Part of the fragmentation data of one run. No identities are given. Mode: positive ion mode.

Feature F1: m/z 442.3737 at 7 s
above 70% of base peak: 45.0449, 59.0601
30-70%: 389.3226, 422.0439
10-30%: 43.0532, 242.0579, 323.2601, 406.3165, 425.0254
below 10%: 80.9468, 89.0558, 99.8879, 100.1105, 174.1070, 253.0423, 299.2333, 371.2566, 422.0826

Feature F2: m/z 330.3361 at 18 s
above 70% of base peak: 330.3367
10-30%: 45.0443, 123.0783
below 10%: 59.0598, 70.0663, 106.0846, 113.0567, 123.1188, 132.9927, 151.1510, 189.0910, 242.1164, 274.0112, 312.3192, 313.1731

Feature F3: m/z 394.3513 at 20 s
above 70% of base peak: 89.0587, 133.0847, 195.1221
30-70%: 45.0343, 59.0614, 103.0346, 182.0872, 223.0874
10-30%: 43.0188, 45.0441, 177.1038, 237.1277, 376.2997, 394.3485
below 10%: 97.0617, 306.2816, 332.6780

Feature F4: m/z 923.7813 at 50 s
above 70% of base peak: 371.1668
30-70%: 355.1304, 429.1711, 445.2072
10-30%: 281.0903, 503.2125
below 10%: 221.1073, 223.0879, 297.1266, 341.0746, 519.2490, 889.4609

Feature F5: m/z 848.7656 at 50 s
above 70% of base peak: 549.6080, 575.6301
30-70%: 371.1664, 551.6207, 577.6443
10-30%: 355.1313, 429.1694, 445.2077, 550.6097, 576.6325, 603.6708
below 10%: 45.0328, 81.0620, 223.0881, 259.2362, 281.0910, 503.2178, 548.5909, 552.6257, 574.6170, 578.6486, 602.6499, 604.6672, 831.9390

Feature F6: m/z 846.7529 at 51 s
above 70% of base peak: 549.6083, 573.6144
30-70%: 547.5923, 575.6295, 601.6533
10-30%: 45.0333, 548.5910, 550.6090, 551.6197, 574.6211, 576.6354, 602.6567, 829.9352
below 10%: 43.0432, 95.0804, 109.0975, 239.2664, 261.2542, 263.2708, 313.3234, 371.1634, 535.5845, 577.6458, 600.6356

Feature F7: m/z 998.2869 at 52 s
above 70% of base peak: 371.1018
30-70%: 355.0695, 429.0887, 445.1199
10-30%: 281.0513, 503.1076, 519.1378, 998.2861
below 10%: 221.0843, 223.0642, 297.0821, 341.0175, 356.0704, 372.1017, 430.0892, 446.1211, 504.1090, 963.2495

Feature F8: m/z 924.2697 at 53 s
above 70% of base peak: 371.1015
30-70%: 355.0699, 429.0885, 445.1198
10-30%: 281.0506, 372.1013
below 10%: 221.0848, 223.0632, 297.0820, 341.0172, 356.0702, 430.0888, 446.1196, 503.1074, 519.1373, 889.2302, 924.2661

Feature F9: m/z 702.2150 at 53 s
above 70% of base peak: 371.1019
30-70%: 355.0706, 429.0894, 445.1205
10-30%: 223.0644, 281.0515, 297.0828, 341.0182, 356.0709, 372.1026, 430.0896, 446.1208
below 10%: 73.0472, 149.0447

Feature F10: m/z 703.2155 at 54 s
above 70% of base peak: 355.1322, 371.1687, 372.1701
30-70%: 223.0888, 297.1283, 356.1339, 373.1674, 429.1741, 430.1754, 431.1717, 445.2100, 446.2114
10-30%: 73.0383, 224.0898, 281.0923, 282.0939, 298.1297, 341.0761, 342.0777, 357.1311, 369.4186, 447.2092
below 10%: 149.0510, 221.1075, 225.0873, 267.0363, 283.0899, 299.1259, 343.0748

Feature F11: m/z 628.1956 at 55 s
above 70% of base peak: 355.1326, 371.1686
30-70%: 223.0890
10-30%: 281.0916, 297.1277, 341.0764, 356.1334, 372.1691, 429.1730, 445.2096
below 10%: 73.0383, 224.0901, 262.2885, 267.0360, 430.1747, 446.2112

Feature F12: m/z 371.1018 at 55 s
above 70% of base peak: 73.0385
30-70%: 267.0366
10-30%: 355.1319
below 10%: 281.0929

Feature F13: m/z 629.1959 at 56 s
above 70% of base peak: 262.2530, 355.0697, 356.0706, 371.1012, 372.1024
30-70%: 223.0639, 264.2679, 357.0674, 373.0984
10-30%: 224.0642, 250.2535, 263.2562, 280.2652, 281.0524, 282.0536, 297.0826, 298.0823, 342.0192, 429.0869, 430.0902, 446.1194, 610.5873, 611.5956
below 10%: 73.0466, 149.0433, 252.2675, 265.2710, 266.9988, 282.2793, 313.2765, 341.0168, 431.0873, 445.1197, 447.1127, 593.5135, 598.5884

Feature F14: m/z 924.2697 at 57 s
above 70% of base peak: 371.1013
30-70%: 355.0697, 429.0880, 445.1200
10-30%: 223.0633, 281.0514, 297.0821, 503.1073
below 10%: 221.0851, 341.0168, 356.0741, 372.1018, 430.0892, 446.1208, 519.1396, 889.2350, 924.2702

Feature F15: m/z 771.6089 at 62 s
above 70% of base peak: 184.0730
10-30%: 771.6077
below 10%: 185.0763

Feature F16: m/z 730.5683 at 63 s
above 70% of base peak: 184.0732
below 10%: 185.0758

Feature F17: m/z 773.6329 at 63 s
above 70% of base peak: 184.0732
10-30%: 773.6434
below 10%: 185.0773, 756.5516

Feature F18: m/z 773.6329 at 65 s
above 70% of base peak: 184.0733
10-30%: 773.6431
below 10%: 185.0752, 756.5532

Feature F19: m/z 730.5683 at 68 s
above 70% of base peak: 184.0735
below 10%: 185.0763

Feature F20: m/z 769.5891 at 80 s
above 70% of base peak: 184.0737
30-70%: 769.5928
below 10%: 185.0735, 628.5355

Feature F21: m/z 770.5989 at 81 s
above 70% of base peak: 184.0731, 770.6006
below 10%: 60.0803, 86.0590, 185.0764, 244.1893, 281.0280

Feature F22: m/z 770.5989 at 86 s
above 70% of base peak: 184.0730, 770.5983
below 10%: 124.9994, 186.0748, 629.5369

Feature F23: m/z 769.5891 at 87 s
above 70% of base peak: 184.0731
30-70%: 769.5951
10-30%: 185.0762
below 10%: 628.5270

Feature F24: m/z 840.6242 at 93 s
above 70% of base peak: 782.5677
30-70%: 184.0718, 783.5714
10-30%: 840.6296
below 10%: 86.0958

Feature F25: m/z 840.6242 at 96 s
above 70% of base peak: 782.5697
30-70%: 184.0719
10-30%: 783.5704, 840.6154
below 10%: 528.2132

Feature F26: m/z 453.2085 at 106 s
above 70% of base peak: 453.2090
10-30%: 62.0601, 269.2549
below 10%: 88.0336, 133.0844, 175.1483, 195.1216, 197.1624, 237.1077, 275.1944, 313.2663, 374.1265, 381.3051, 395.1348

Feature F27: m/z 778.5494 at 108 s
above 70% of base peak: 184.0724
10-30%: 307.2974, 392.2884, 429.0826, 446.1232, 573.4891
below 10%: 250.2457, 371.1014, 387.2803, 390.2827, 431.0821, 447.1134, 521.1354, 555.4540, 593.4490, 686.5147

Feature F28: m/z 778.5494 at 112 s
above 70% of base peak: 184.0734
30-70%: 778.5438
10-30%: 301.1486, 387.2894
below 10%: 67.0537, 86.0956, 111.1150, 521.1281, 600.5889, 623.4866, 637.5362

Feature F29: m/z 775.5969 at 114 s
above 70% of base peak: 184.0738
30-70%: 775.6010
10-30%: 185.0760, 392.2901
below 10%: 44.0482, 186.0729, 371.1026, 385.2787, 386.3633, 757.5529

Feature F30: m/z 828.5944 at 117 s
above 70% of base peak: 184.0723
30-70%: 769.4717, 810.5944
10-30%: 104.1057, 147.9840, 444.3265, 496.3434, 648.6382, 666.6437, 811.5605, 811.6052
below 10%: 413.1147, 533.5421, 645.4885, 646.4696, 747.5554, 770.5711, 787.6288, 809.1278, 810.6431, 810.6868

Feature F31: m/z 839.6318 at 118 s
above 70% of base peak: 839.6373
30-70%: 184.0733, 782.5710
10-30%: 86.0944, 185.0772
below 10%: 60.0818, 104.1067, 659.6505, 780.5590, 781.5498, 821.5336, 821.5634, 821.6734, 822.6215

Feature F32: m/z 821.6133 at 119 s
above 70% of base peak: 184.0728
30-70%: 821.6087
10-30%: 86.0960, 185.0756, 804.5518
below 10%: 114.0867, 763.4473

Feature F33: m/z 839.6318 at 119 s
above 70% of base peak: 184.0733, 839.6337
30-70%: 782.5677
below 10%: 186.0784, 780.5508, 781.5533, 821.5718

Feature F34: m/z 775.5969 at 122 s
above 70% of base peak: 184.0734
30-70%: 775.5979
10-30%: 185.0765, 757.5598
below 10%: 67.0543, 115.0734, 186.0763, 314.8605, 385.2744, 390.2652, 445.1117, 634.5225

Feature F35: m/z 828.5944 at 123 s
above 70% of base peak: 184.0705
30-70%: 810.5971
10-30%: 784.5846, 812.5109
below 10%: 86.0962, 385.2665, 527.4014, 597.2449, 645.4691, 766.6607, 770.5943, 771.6157, 786.5539, 811.6003

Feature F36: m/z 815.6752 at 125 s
above 70% of base peak: 184.0730
30-70%: 758.5686
below 10%: 186.0811

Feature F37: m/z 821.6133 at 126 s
above 70% of base peak: 184.0734
30-70%: 821.6129
10-30%: 804.5562
below 10%: 185.0731, 186.0772, 475.1927, 627.8370, 762.4380, 763.4588

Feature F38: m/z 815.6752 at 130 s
above 70% of base peak: 184.0733
30-70%: 758.5688
below 10%: 185.0761

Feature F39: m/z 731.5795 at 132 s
above 70% of base peak: 184.0732
below 10%: 185.0771

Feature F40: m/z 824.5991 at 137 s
above 70% of base peak: 184.0724
30-70%: 806.5667
10-30%: 807.5735
below 10%: 185.0771, 663.3337

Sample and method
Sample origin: Homo sapiens
Instrument: 6545 Q-TOF LC/MS
Sample: dose: 10 uL injection
Data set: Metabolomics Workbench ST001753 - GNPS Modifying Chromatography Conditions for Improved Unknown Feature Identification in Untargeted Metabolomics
